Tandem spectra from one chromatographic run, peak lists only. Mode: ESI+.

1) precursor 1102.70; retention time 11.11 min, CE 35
BEGIN PEAKS
	339.20(9)
	392.11(3)
	485.29(11)
	486.28(14)
	487.29(5)
	504.18(8)
	505.10(3)
	536.35(3)
	607.28(6)
	608.26(12)
	620.51(4)
	632.31(3)
	633.20(3)
	638.31(3)
	647.15(14)
	648.32(22)
	665.22(64)
	666.28(100)
	746.29(6)
	835.37(3)
	875.95(3)
	892.19(3)
	893.27(5)
	971.31(3)
	989.39(3)
	1044.18(29)
	1074.49(2)
	1084.44(35)
END PEAKS

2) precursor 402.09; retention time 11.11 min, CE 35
BEGIN PEAKS
	159.13(5)
	188.28(17)
	198.11(39)
	228.08(17)
	228.96(10)
	240.24(100)
	251.98(24)
	273.87(14)
	332.38(6)
	366.47(15)
	372.05(25)
	383.45(39)
	385.36(44)
END PEAKS

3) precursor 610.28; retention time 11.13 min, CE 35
BEGIN PEAKS
	174.21(4)
	192.23(2)
	195.09(19)
	196.16(2)
	224.23(3)
	236.16(9)
	336.29(2)
	337.22(2)
	348.35(2)
	365.16(14)
	366.26(6)
	368.20(11)
	369.32(2)
	380.10(3)
	397.21(94)
	398.24(26)
	404.24(3)
	413.17(2)
	434.22(4)
	436.08(13)
	437.30(2)
	448.19(100)
	449.21(25)
	577.23(23)
	578.21(10)
	591.15(2)
	592.21(4)
END PEAKS

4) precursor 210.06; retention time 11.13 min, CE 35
BEGIN PEAKS
	175.02(6)
	192.89(100)
END PEAKS

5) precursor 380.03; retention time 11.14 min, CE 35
BEGIN PEAKS
	310.12(8)
	311.25(33)
	311.99(100)
END PEAKS

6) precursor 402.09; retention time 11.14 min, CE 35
BEGIN PEAKS
	135.15(32)
	174.42(8)
	178.21(21)
	197.99(87)
	226.15(6)
	228.24(24)
	240.22(100)
	250.12(9)
	270.97(19)
	353.99(15)
	357.19(16)
	365.20(12)
	366.02(24)
	383.55(18)
END PEAKS

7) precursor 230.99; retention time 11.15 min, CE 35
BEGIN PEAKS
	99.21(18)
	128.24(8)
	128.96(18)
	131.00(16)
	141.08(15)
	149.24(19)
	157.47(17)
	159.35(12)
	165.02(19)
	171.12(9)
	173.59(28)
	175.30(10)
	185.11(9)
	186.21(26)
	189.27(15)
	198.97(10)
	200.31(19)
	202.27(15)
	203.24(37)
	211.96(32)
	213.01(100)
	214.12(27)
	222.59(24)
END PEAKS

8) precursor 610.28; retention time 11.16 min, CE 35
BEGIN PEAKS
	174.21(3)
	192.14(2)
	195.18(20)
	196.20(2)
	224.22(3)
	236.11(9)
	336.24(2)
	337.17(1)
	348.12(3)
	365.19(14)
	366.20(5)
	368.17(13)
	369.27(2)
	380.20(1)
	397.22(100)
	398.23(24)
	404.10(3)
	434.22(3)
	435.40(2)
	436.15(11)
	437.28(2)
	448.22(95)
	449.19(21)
	560.29(1)
	577.23(22)
	578.30(8)
	591.20(2)
	592.22(3)
END PEAKS

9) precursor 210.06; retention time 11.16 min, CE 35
BEGIN PEAKS
	175.09(7)
	192.95(100)
END PEAKS

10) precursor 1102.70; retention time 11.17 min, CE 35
BEGIN PEAKS
	339.26(5)
	391.34(5)
	485.35(20)
	486.31(20)
	487.33(12)
	504.15(3)
	505.31(6)
	537.20(7)
	598.10(3)
	607.08(5)
	608.25(11)
	633.32(6)
	647.17(18)
	648.18(20)
	665.23(71)
	666.24(100)
	746.31(4)
	835.16(6)
	860.50(6)
	875.66(4)
	892.31(12)
	893.32(11)
	971.33(8)
	989.49(7)
	1043.85(11)
	1044.55(27)
	1084.00(6)
	1084.67(26)
END PEAKS

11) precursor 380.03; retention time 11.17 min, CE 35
BEGIN PEAKS
	310.00(10)
	311.00(33)
	311.94(100)
END PEAKS

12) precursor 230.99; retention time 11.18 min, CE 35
BEGIN PEAKS
	85.08(23)
	86.12(9)
	111.33(10)
	117.10(17)
	131.21(9)
	132.38(8)
	137.14(9)
	143.38(9)
	156.12(12)
	157.12(39)
	158.11(17)
	161.19(8)
	171.16(22)
	172.17(11)
	175.30(11)
	180.10(10)
	185.10(46)
	187.15(31)
	189.97(12)
	195.16(14)
	198.27(15)
	199.18(8)
	201.27(13)
	202.16(19)
	207.72(9)
	212.45(61)
	213.19(100)
	214.15(40)
END PEAKS

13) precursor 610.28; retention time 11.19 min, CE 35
BEGIN PEAKS
	174.21(3)
	192.20(2)
	195.11(17)
	196.15(2)
	224.24(3)
	236.19(9)
	336.18(3)
	337.19(1)
	348.20(2)
	365.22(14)
	366.21(4)
	368.10(11)
	369.13(2)
	380.24(2)
	397.22(94)
	398.23(23)
	404.23(2)
	413.19(2)
	434.12(3)
	436.09(14)
	437.22(3)
	448.20(100)
	449.17(24)
	577.20(23)
	578.28(9)
	591.25(3)
	592.23(3)
	593.36(1)
END PEAKS

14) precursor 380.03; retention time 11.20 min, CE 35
BEGIN PEAKS
	310.09(7)
	311.17(29)
	311.93(100)
END PEAKS

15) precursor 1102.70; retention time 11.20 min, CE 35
BEGIN PEAKS
	339.20(5)
	358.27(2)
	391.38(4)
	485.23(14)
	486.35(16)
	487.04(5)
	504.26(5)
	505.27(6)
	536.14(7)
	607.18(5)
	608.33(11)
	632.28(5)
	633.28(7)
	647.15(19)
	648.26(23)
	665.22(76)
	666.25(100)
	834.66(3)
	874.17(3)
	876.40(3)
	892.34(11)
	893.35(4)
	923.30(2)
	971.44(5)
	989.37(6)
	1044.34(40)
	1074.33(6)
	1084.38(34)
END PEAKS

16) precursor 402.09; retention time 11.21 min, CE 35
BEGIN PEAKS
	164.21(10)
	174.21(15)
	188.31(17)
	198.17(100)
	208.33(9)
	228.17(12)
	239.97(84)
	241.22(46)
	268.96(19)
	333.78(9)
	342.26(14)
	358.48(14)
	365.34(12)
	383.33(17)
	384.11(27)
	387.16(9)
END PEAKS

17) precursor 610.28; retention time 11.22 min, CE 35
BEGIN PEAKS
	174.06(4)
	192.18(2)
	195.07(15)
	196.13(2)
	224.18(3)
	236.19(11)
	336.30(3)
	337.28(2)
	348.15(1)
	365.19(14)
	366.26(5)
	368.21(10)
	369.26(4)
	380.19(2)
	397.23(97)
	398.30(27)
	404.16(1)
	413.29(2)
	434.16(3)
	436.05(13)
	437.06(4)
	448.15(100)
	449.21(28)
	560.14(1)
	577.23(21)
	578.30(9)
	591.37(2)
	592.24(3)
END PEAKS

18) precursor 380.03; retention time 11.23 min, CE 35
BEGIN PEAKS
	310.10(4)
	311.07(17)
	311.92(100)
END PEAKS

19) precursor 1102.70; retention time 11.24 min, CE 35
BEGIN PEAKS
	339.29(8)
	357.11(4)
	391.36(6)
	392.19(5)
	485.14(12)
	486.21(29)
	487.34(6)
	505.32(6)
	514.36(4)
	515.44(3)
	535.51(4)
	607.23(11)
	608.27(15)
	633.19(4)
	647.32(24)
	648.33(32)
	665.18(79)
	666.18(100)
	746.47(8)
	834.65(7)
	892.32(15)
	893.42(10)
	971.30(5)
	989.44(6)
	999.17(3)
	1043.89(14)
	1044.52(32)
	1084.36(51)
END PEAKS

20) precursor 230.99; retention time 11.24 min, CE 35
BEGIN PEAKS
	113.04(5)
	114.47(5)
	115.47(7)
	116.29(4)
	127.30(5)
	148.01(4)
	149.82(9)
	152.41(4)
	156.33(15)
	157.11(33)
	171.04(16)
	183.63(9)
	185.20(17)
	187.13(12)
	189.14(8)
	190.10(8)
	192.24(4)
	194.49(5)
	195.12(17)
	196.41(10)
	199.18(5)
	200.00(11)
	202.34(6)
	207.16(6)
	212.09(34)
	213.10(100)
	214.08(34)
	219.61(16)
END PEAKS

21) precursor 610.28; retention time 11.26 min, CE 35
BEGIN PEAKS
	174.24(3)
	192.16(2)
	195.13(19)
	196.24(2)
	224.13(3)
	236.23(9)
	333.28(1)
	336.21(3)
	337.14(2)
	348.16(2)
	365.27(15)
	366.29(5)
	368.21(10)
	369.26(2)
	380.19(2)
	397.23(99)
	398.22(24)
	404.10(2)
	413.16(2)
	434.12(3)
	436.06(13)
	437.19(2)
	448.15(100)
	449.25(23)
	577.20(26)
	578.31(8)
	591.22(3)
	592.19(3)
END PEAKS

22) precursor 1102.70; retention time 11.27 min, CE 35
BEGIN PEAKS
	338.90(5)
	373.25(3)
	485.24(12)
	486.22(15)
	487.26(8)
	504.26(4)
	514.25(4)
	537.10(3)
	607.25(16)
	608.30(11)
	632.18(6)
	633.34(3)
	647.27(23)
	648.34(20)
	665.21(79)
	666.28(100)
	746.44(4)
	834.41(4)
	892.30(12)
	893.18(7)
	941.43(3)
	971.66(3)
	988.46(3)
	989.33(5)
	1043.75(8)
	1044.45(26)
	1083.95(5)
	1084.64(41)
END PEAKS

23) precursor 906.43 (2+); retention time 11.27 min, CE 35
BEGIN PEAKS
	713.81(100)
END PEAKS

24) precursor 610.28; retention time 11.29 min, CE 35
BEGIN PEAKS
	174.20(3)
	192.25(2)
	195.14(16)
	196.19(2)
	215.23(1)
	224.18(3)
	236.24(9)
	336.21(2)
	337.20(2)
	348.18(2)
	365.19(15)
	366.22(4)
	368.17(10)
	369.23(2)
	380.22(2)
	397.25(93)
	398.23(25)
	404.29(2)
	413.18(2)
	434.20(3)
	436.04(13)
	437.23(3)
	448.17(100)
	449.18(21)
	577.24(21)
	578.33(8)
	591.23(2)
	592.20(2)
END PEAKS

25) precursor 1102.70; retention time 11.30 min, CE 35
BEGIN PEAKS
	339.17(7)
	392.09(3)
	485.39(13)
	486.28(26)
	487.18(11)
	504.36(4)
	513.89(3)
	598.44(4)
	607.08(4)
	608.24(14)
	633.39(5)
	647.19(24)
	648.18(29)
	665.26(85)
	666.25(100)
	778.26(3)
	834.50(8)
	835.40(5)
	874.38(3)
	891.99(9)
	893.09(5)
	893.70(4)
	971.38(3)
	988.54(3)
	989.62(3)
	1044.40(54)
	1083.41(5)
	1084.56(32)
END PEAKS

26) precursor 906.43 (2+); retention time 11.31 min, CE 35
BEGIN PEAKS
	341.36(100)
END PEAKS

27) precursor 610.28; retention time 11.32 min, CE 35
BEGIN PEAKS
	174.16(3)
	192.18(3)
	195.10(17)
	196.19(1)
	224.28(3)
	236.16(8)
	322.27(1)
	336.27(2)
	348.24(2)
	365.20(13)
	366.18(4)
	368.19(10)
	369.26(2)
	380.26(2)
	397.23(96)
	398.21(22)
	404.26(2)
	413.27(2)
	434.23(3)
	436.09(13)
	437.27(2)
	448.21(100)
	449.18(21)
	560.19(1)
	577.21(24)
	578.21(8)
	591.29(2)
	592.20(3)
END PEAKS

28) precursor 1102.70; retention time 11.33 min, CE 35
BEGIN PEAKS
	339.28(8)
	340.29(3)
	391.45(8)
	485.24(14)
	486.30(14)
	487.10(9)
	504.52(4)
	505.38(6)
	537.11(3)
	598.33(3)
	607.18(10)
	608.27(19)
	632.75(6)
	633.38(5)
	647.38(26)
	648.30(23)
	665.18(65)
	666.21(100)
	779.26(3)
	834.10(4)
	835.34(8)
	892.65(7)
	893.38(13)
	971.46(7)
	988.87(4)
	1043.17(3)
	1044.34(38)
	1084.48(43)
END PEAKS

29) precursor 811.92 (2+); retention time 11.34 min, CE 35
BEGIN PEAKS
	308.16(3)
	666.25(21)
	667.01(9)
	671.92(2)
	680.24(65)
	681.03(27)
	722.78(15)
	723.54(8)
	728.02(7)
	728.99(2)
	736.78(100)
	737.49(41)
	788.33(15)
	789.06(7)
	793.36(7)
	794.08(8)
	994.36(3)
	995.44(5)
	1065.47(6)
	1066.42(10)
	1067.40(4)
	1164.47(10)
	1165.45(25)
	1166.44(11)
	1167.53(3)
	1221.52(7)
	1222.53(12)
	1223.50(5)
END PEAKS

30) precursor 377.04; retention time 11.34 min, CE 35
BEGIN PEAKS
	307.97(58)
	308.95(100)
END PEAKS

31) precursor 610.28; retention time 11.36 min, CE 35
BEGIN PEAKS
	174.12(4)
	192.19(2)
	195.16(17)
	196.20(2)
	224.26(3)
	236.12(8)
	336.27(2)
	337.28(1)
	348.20(2)
	353.16(1)
	365.22(14)
	366.24(5)
	368.23(11)
	369.20(2)
	397.23(100)
	398.30(23)
	404.14(2)
	413.18(2)
	434.16(3)
	435.44(2)
	436.14(12)
	437.13(2)
	448.16(96)
	449.26(20)
	577.23(23)
	578.31(8)
	591.17(2)
	592.19(3)
END PEAKS

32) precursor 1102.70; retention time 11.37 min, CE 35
BEGIN PEAKS
	339.24(5)
	391.20(6)
	485.36(11)
	486.24(17)
	487.29(5)
	504.01(6)
	505.15(4)
	514.35(3)
	579.33(4)
	599.35(3)
	607.21(11)
	608.19(9)
	633.16(4)
	647.22(20)
	648.34(20)
	665.29(65)
	666.26(100)
	874.56(3)
	875.32(3)
	891.22(4)
	892.28(12)
	893.34(8)
	971.57(4)
	989.36(8)
	1043.39(6)
	1044.35(28)
	1074.38(6)
	1084.46(45)
END PEAKS

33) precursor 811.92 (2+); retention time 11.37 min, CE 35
BEGIN PEAKS
	308.18(3)
	439.16(3)
	666.22(22)
	666.82(11)
	671.67(5)
	680.20(73)
	680.94(34)
	722.73(16)
	723.47(11)
	728.00(10)
	736.75(100)
	737.46(65)
	788.50(26)
	789.43(4)
	793.49(12)
	794.41(6)
	995.36(6)
	996.41(3)
	1065.34(7)
	1066.39(15)
	1067.39(4)
	1164.47(11)
	1165.51(25)
	1166.46(12)
	1167.49(3)
	1221.49(5)
	1222.50(16)
	1223.38(7)
END PEAKS

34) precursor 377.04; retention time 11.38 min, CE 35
BEGIN PEAKS
	307.95(54)
	308.97(100)
END PEAKS

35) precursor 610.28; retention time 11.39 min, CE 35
BEGIN PEAKS
	174.19(3)
	192.22(2)
	195.15(16)
	196.22(2)
	224.14(3)
	236.16(10)
	322.18(1)
	336.37(3)
	348.23(2)
	365.23(14)
	366.29(4)
	368.20(11)
	369.21(2)
	380.21(2)
	397.27(97)
	398.28(24)
	404.24(2)
	413.26(2)
	434.22(3)
	436.02(14)
	437.25(2)
	448.16(100)
	449.15(22)
	560.35(1)
	577.22(22)
	578.26(9)
	591.26(2)
	592.30(3)
END PEAKS

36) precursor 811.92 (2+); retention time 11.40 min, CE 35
BEGIN PEAKS
	308.23(4)
	665.77(5)
	666.64(25)
	667.52(6)
	672.12(4)
	680.20(70)
	680.93(46)
	682.03(4)
	723.31(29)
	728.24(3)
	728.90(4)
	736.78(100)
	737.53(75)
	788.61(19)
	793.54(5)
	794.23(8)
	995.50(5)
	996.47(4)
	1065.39(5)
	1066.35(9)
	1067.40(7)
	1164.48(10)
	1165.49(23)
	1166.48(15)
	1167.44(3)
	1221.42(5)
	1222.48(13)
	1223.47(7)
END PEAKS

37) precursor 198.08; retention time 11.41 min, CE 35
BEGIN PEAKS
	152.12(42)
	181.02(100)
END PEAKS

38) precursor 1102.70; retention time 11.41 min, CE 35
BEGIN PEAKS
	339.22(10)
	340.13(4)
	357.37(4)
	391.18(8)
	485.38(25)
	486.20(20)
	487.32(7)
	504.18(4)
	514.28(5)
	515.28(5)
	536.22(6)
	607.19(8)
	608.11(7)
	632.26(7)
	633.30(3)
	647.26(24)
	648.34(41)
	665.26(84)
	666.18(100)
	745.76(4)
	875.05(5)
	892.52(5)
	893.44(12)
	989.34(6)
	1043.56(7)
	1044.33(45)
	1074.37(8)
	1084.41(53)
END PEAKS

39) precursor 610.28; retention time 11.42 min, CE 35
BEGIN PEAKS
	174.17(4)
	192.24(2)
	195.08(21)
	196.02(2)
	224.25(2)
	236.20(9)
	336.15(3)
	348.23(3)
	354.31(1)
	365.16(14)
	366.17(6)
	368.14(13)
	369.25(2)
	380.31(2)
	397.19(97)
	398.21(26)
	413.22(3)
	434.27(3)
	435.38(1)
	436.15(12)
	437.27(4)
	448.15(100)
	449.22(34)
	560.24(2)
	577.24(23)
	578.21(13)
	591.31(2)
	592.15(3)
END PEAKS

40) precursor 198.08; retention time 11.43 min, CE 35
BEGIN PEAKS
	152.13(44)
	180.99(100)
END PEAKS

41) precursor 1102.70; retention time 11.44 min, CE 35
BEGIN PEAKS
	339.25(10)
	340.20(5)
	391.10(4)
	392.45(4)
	485.29(16)
	486.20(12)
	487.13(5)
	504.19(5)
	536.05(6)
	537.07(5)
	607.41(7)
	608.32(7)
	632.36(6)
	633.25(3)
	647.30(21)
	648.35(19)
	665.36(78)
	666.32(100)
	745.45(4)
	746.43(7)
	835.21(4)
	860.40(3)
	876.16(4)
	893.22(9)
	970.89(3)
	971.56(4)
	1044.29(32)
	1084.42(33)
END PEAKS

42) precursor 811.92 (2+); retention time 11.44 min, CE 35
BEGIN PEAKS
	308.28(4)
	666.20(28)
	666.97(22)
	680.16(65)
	680.91(64)
	682.57(5)
	723.00(29)
	727.93(7)
	736.76(100)
	737.45(98)
	738.39(4)
	788.58(25)
	789.39(5)
	793.12(4)
	794.03(12)
	994.30(4)
	995.35(6)
	996.40(4)
	1065.40(7)
	1066.46(10)
	1067.37(6)
	1164.36(10)
	1165.43(30)
	1166.51(17)
	1167.49(4)
	1221.36(4)
	1222.48(15)
	1223.49(11)
END PEAKS

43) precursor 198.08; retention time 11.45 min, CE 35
BEGIN PEAKS
	152.10(41)
	181.02(100)
END PEAKS

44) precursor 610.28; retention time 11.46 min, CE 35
BEGIN PEAKS
	174.08(3)
	192.18(1)
	195.08(17)
	196.25(2)
	224.24(3)
	236.24(11)
	333.23(1)
	336.11(2)
	337.30(2)
	348.31(2)
	365.22(13)
	366.23(5)
	368.16(11)
	369.18(2)
	397.19(100)
	398.29(20)
	404.25(2)
	413.25(1)
	434.27(3)
	436.09(14)
	437.20(2)
	448.18(99)
	449.17(20)
	560.13(2)
	577.21(24)
	578.22(7)
	591.31(2)
	592.36(3)
END PEAKS

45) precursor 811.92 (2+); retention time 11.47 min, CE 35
BEGIN PEAKS
	308.28(4)
	666.30(25)
	667.09(7)
	680.17(68)
	680.85(26)
	681.47(8)
	723.00(26)
	723.89(3)
	727.71(5)
	728.56(6)
	736.71(100)
	737.44(50)
	788.29(16)
	788.97(10)
	793.50(12)
	794.44(4)
	994.38(3)
	995.41(5)
	1065.45(6)
	1066.41(11)
	1067.33(3)
	1137.45(3)
	1164.58(12)
	1165.49(24)
	1166.46(10)
	1221.46(6)
	1222.46(11)
	1223.45(6)
END PEAKS

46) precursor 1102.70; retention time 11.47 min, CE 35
BEGIN PEAKS
	339.12(8)
	340.36(4)
	372.68(3)
	485.32(11)
	486.32(14)
	487.44(3)
	504.06(6)
	513.94(4)
	515.24(3)
	599.38(5)
	607.15(9)
	608.43(7)
	637.74(4)
	638.63(3)
	647.26(14)
	648.22(25)
	665.20(50)
	666.33(100)
	745.91(3)
	834.30(8)
	835.31(4)
	860.29(3)
	892.43(12)
	893.28(9)
	989.51(5)
	1043.67(5)
	1044.36(27)
	1084.52(39)
END PEAKS

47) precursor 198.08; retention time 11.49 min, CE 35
BEGIN PEAKS
	152.14(43)
	181.06(100)
END PEAKS

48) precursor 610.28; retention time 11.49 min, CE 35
BEGIN PEAKS
	174.18(4)
	192.10(2)
	195.09(16)
	196.18(2)
	224.27(3)
	236.14(11)
	237.22(1)
	336.14(2)
	337.25(1)
	348.36(2)
	365.21(13)
	366.23(6)
	368.10(12)
	369.24(2)
	397.23(94)
	398.29(23)
	404.21(2)
	413.21(2)
	434.21(3)
	436.01(13)
	437.15(3)
	448.20(100)
	449.17(21)
	560.15(1)
	577.23(19)
	578.27(8)
	591.26(2)
	592.25(2)
END PEAKS

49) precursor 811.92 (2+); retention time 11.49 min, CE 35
BEGIN PEAKS
	308.20(4)
	439.16(2)
	666.42(28)
	671.63(3)
	680.18(55)
	680.95(30)
	682.23(2)
	722.79(17)
	723.52(7)
	728.03(6)
	736.34(17)
	736.99(100)
	737.85(12)
	788.50(21)
	789.40(2)
	793.20(5)
	794.01(10)
	994.26(2)
	995.34(5)
	1065.39(5)
	1066.43(10)
	1067.42(3)
	1164.45(9)
	1165.42(22)
	1166.40(9)
	1221.58(6)
	1222.48(11)
	1223.47(5)
END PEAKS

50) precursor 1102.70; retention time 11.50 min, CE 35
BEGIN PEAKS
	339.14(9)
	391.27(4)
	485.38(20)
	486.27(16)
	487.25(5)
	505.25(3)
	514.28(4)
	515.27(6)
	599.31(4)
	607.16(7)
	608.06(5)
	619.27(3)
	632.56(11)
	633.33(5)
	638.61(3)
	647.27(18)
	648.28(32)
	665.22(58)
	666.29(100)
	860.50(3)
	875.32(3)
	892.25(5)
	893.23(12)
	971.32(5)
	989.34(5)
	1043.80(10)
	1044.51(27)
	1084.45(35)
END PEAKS

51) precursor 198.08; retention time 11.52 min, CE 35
BEGIN PEAKS
	152.20(42)
	181.03(100)
END PEAKS

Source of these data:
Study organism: Spinacia oleracea
Acquired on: LTQ-FT (Thermo Fisher Scientific)
This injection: organism: Spinacia oleracea; tissue: leaf; treatment: no film; cultivar: Nihon
